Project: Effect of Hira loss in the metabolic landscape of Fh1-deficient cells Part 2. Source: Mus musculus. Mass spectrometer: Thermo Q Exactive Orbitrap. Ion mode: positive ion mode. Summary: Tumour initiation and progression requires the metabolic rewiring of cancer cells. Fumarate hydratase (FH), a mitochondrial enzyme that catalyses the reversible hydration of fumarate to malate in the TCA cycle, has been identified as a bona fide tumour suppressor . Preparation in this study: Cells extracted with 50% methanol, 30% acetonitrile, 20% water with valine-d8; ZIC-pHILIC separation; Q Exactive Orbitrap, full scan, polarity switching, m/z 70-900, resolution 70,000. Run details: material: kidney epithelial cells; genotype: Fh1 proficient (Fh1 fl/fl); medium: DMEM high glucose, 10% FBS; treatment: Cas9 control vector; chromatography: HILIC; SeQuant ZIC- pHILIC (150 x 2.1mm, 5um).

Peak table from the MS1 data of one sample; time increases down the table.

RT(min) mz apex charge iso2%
1.42 329.153 1.0e6 1 -
1.42 502.293 9.8e5 - -
1.42 429.249 9.0e5 - -
1.42 235.190 9.0e5 - -
1.42 288.253 8.7e5 - -
1.42 607.372 8.6e5 - -
1.42 419.240 8.5e5 - -
1.42 546.356 7.8e5 - -
1.42 377.233 7.5e5 - -
1.42 474.291 6.7e5 - -
1.42 309.227 6.6e5 - -
1.42 824.484 5.8e5 - -
1.42 443.272 5.7e5 - -
1.42 568.340 4.9e5 - -
1.42 195.138 4.6e5 - -
1.42 218.121 4.4e5 - -
1.42 343.169 4.0e5 - -
1.42 264.144 3.6e5 - -
1.42 400.342 3.1e5 - -
1.44 359.149 1.3e6 - -
1.44 564.359 1.2e6 - -
1.44 273.184 1.2e6 - -
1.44 608.386 1.0e6 - -
1.44 228.196 7.9e5 - -
1.44 500.322 7.2e5 - -
1.44 508.377 6.7e5 - -
1.44 249.185 6.6e5 - -
1.44 249.170 6.4e5 - -
1.44 105.034 6.2e5 - -
1.44 480.345 5.5e5 - -
1.44 510.356 5.3e5 - -
1.44 452.278 5.0e5 - -
1.44 247.154 4.9e5 - -
1.44 225.148 4.8e5 - -
1.44 428.301 3.6e5 - -
1.44 231.159 3.6e5 - -
1.44 275.258 3.3e5 - -
1.46 520.332 1.5e6 1 -
1.46 204.105 9.3e5 - -
1.46 315.174 8.6e5 - -
1.46 98.984 7.7e5 - -
1.46 482.324 5.7e5 - -
1.46 118.065 5.5e5 - -
1.46 480.308 5.4e5 - -
1.46 131.107 5.3e5 - -
1.46 167.107 5.2e5 - -
1.46 466.329 5.1e5 - -
1.46 371.326 4.9e5 - -
1.46 187.096 4.7e5 - -
1.46 438.298 4.5e5 - -
1.46 185.117 3.6e5 - -
1.46 221.138 3.6e5 - -
1.46 440.282 3.3e5 - -
1.46 123.080 2.7e5 - -
1.46 183.138 2.2e5 - -
1.48 482.360 1.5e6 1 -
1.48 149.060 8.0e5 - -
1.48 153.091 6.4e5 - -
1.48 345.185 4.7e5 - -
1.48 171.102 4.1e5 - -
1.48 503.296 3.5e5 - -
1.48 158.154 3.3e5 - -
1.48 169.122 3.1e5 - -
1.48 198.185 2.8e5 - -
1.50 468.308 1.4e6 - -
1.50 237.170 1.0e6 - -
1.50 272.258 1.0e6 - -
1.50 208.154 8.9e5 - -
1.50 211.133 5.8e5 - -
1.50 115.075 5.4e5 - -
1.50 314.217 4.6e5 - -
1.50 217.107 4.2e5 - -
1.50 227.128 3.8e5 - -
1.50 229.143 3.4e5 - -
1.50 318.300 3.3e5 - -
1.50 149.117 3.1e5 - -
1.50 372.311 2.5e5 - -
1.52 183.102 1.1e6 - -
1.52 145.133 8.5e5 - -
1.52 175.133 6.8e5 - -
1.52 180.102 5.8e5 - -
1.52 230.248 5.6e5 - -
1.52 196.154 5.4e5 - -
1.52 226.144 4.4e5 - -
1.52 343.332 4.2e5 - -
1.52 213.112 4.0e5 - -
1.52 158.118 4.0e5 - -
1.52 155.107 3.6e5 - -
1.52 205.143 3.5e5 - -
1.52 218.139 3.1e5 - -
1.52 172.133 2.4e5 - -
1.55 146.117 1.5e6 - -
1.55 384.222 1.4e6 - -
1.55 223.154 1.3e6 - -
1.55 212.164 7.1e5 - -
1.55 402.233 6.4e5 - -
1.55 156.138 5.9e5 - -
1.55 135.102 4.8e5 - -
1.55 313.176 4.6e5 - -
1.55 186.149 2.3e5 - -
